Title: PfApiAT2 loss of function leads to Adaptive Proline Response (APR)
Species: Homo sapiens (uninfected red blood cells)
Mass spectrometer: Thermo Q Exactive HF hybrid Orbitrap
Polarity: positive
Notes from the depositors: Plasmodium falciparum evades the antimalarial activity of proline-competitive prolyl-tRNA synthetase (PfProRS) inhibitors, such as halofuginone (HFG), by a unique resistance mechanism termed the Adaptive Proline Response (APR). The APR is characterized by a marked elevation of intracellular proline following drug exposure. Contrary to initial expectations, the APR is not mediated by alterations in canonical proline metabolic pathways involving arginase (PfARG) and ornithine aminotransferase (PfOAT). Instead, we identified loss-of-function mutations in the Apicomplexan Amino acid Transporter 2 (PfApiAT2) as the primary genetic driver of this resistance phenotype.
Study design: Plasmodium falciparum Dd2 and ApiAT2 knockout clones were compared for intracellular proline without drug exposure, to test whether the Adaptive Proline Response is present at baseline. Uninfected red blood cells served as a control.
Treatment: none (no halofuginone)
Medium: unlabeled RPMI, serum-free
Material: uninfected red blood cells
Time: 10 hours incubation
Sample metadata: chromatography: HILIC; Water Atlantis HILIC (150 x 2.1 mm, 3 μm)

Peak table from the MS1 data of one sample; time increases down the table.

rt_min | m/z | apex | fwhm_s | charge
2.06 | 533.280 | 8.3e5 | 2 | 1
2.06 | 528.234 | 8.2e5 | 2 | 1
2.06 | 256.096 | 7.8e5 | 2 | -
2.06 | 155.106 | 7.8e5 | 3 | -
2.06 | 254.211 | 7.6e5 | 2 | -
2.06 | 197.153 | 7.6e5 | 2 | -
2.06 | 375.154 | 7.5e5 | 2 | -
2.06 | 211.133 | 7.4e5 | 5 | -
2.06 | 391.149 | 7.3e5 | 2 | 1
2.06 | 552.483 | 7.3e5 | 2 | -
2.06 | 267.159 | 7.2e5 | 3 | -
2.06 | 109.101 | 7.2e5 | 3 | -
2.06 | 101.060 | 6.8e5 | 3 | -
2.06 | 596.509 | 6.7e5 | 2 | 1
2.06 | 496.208 | 6.4e5 | 2 | 1
2.06 | 268.227 | 6.2e5 | 2 | -
2.06 | 438.378 | 6.0e5 | 2 | -
2.06 | 115.076 | 5.7e5 | 8 | -
2.06 | 154.086 | 5.7e5 | 3 | -
2.06 | 153.091 | 5.6e5 | 9 | -
2.06 | 362.253 | 5.5e5 | 2 | -
2.06 | 640.534 | 5.4e5 | 2 | -
2.06 | 368.263 | 5.3e5 | 2 | -
2.06 | 377.170 | 5.1e5 | 2 | -
2.06 | 258.206 | 4.8e5 | 2 | -
2.06 | 209.153 | 4.7e5 | 3 | -
2.06 | 452.394 | 4.6e5 | 2 | -
2.06 | 381.203 | 4.6e5 | 2 | -
2.06 | 195.138 | 4.5e5 | 3 | -
2.06 | 383.366 | 4.4e5 | 2 | -
2.06 | 95.086 | 4.4e5 | 3 | -
2.06 | 296.258 | 4.3e5 | 2 | -
2.06 | 472.362 | 4.0e5 | 2 | -
2.06 | 230.175 | 3.9e5 | 2 | -
2.06 | 161.132 | 3.9e5 | 2 | -
2.06 | 317.113 | 3.9e5 | 2 | -
2.06 | 377.134 | 3.9e5 | 2 | -
2.06 | 153.054 | 3.8e5 | 2 | -
2.06 | 164.020 | 3.8e5 | 2 | -
2.06 | 581.238 | 3.7e5 | 2 | -
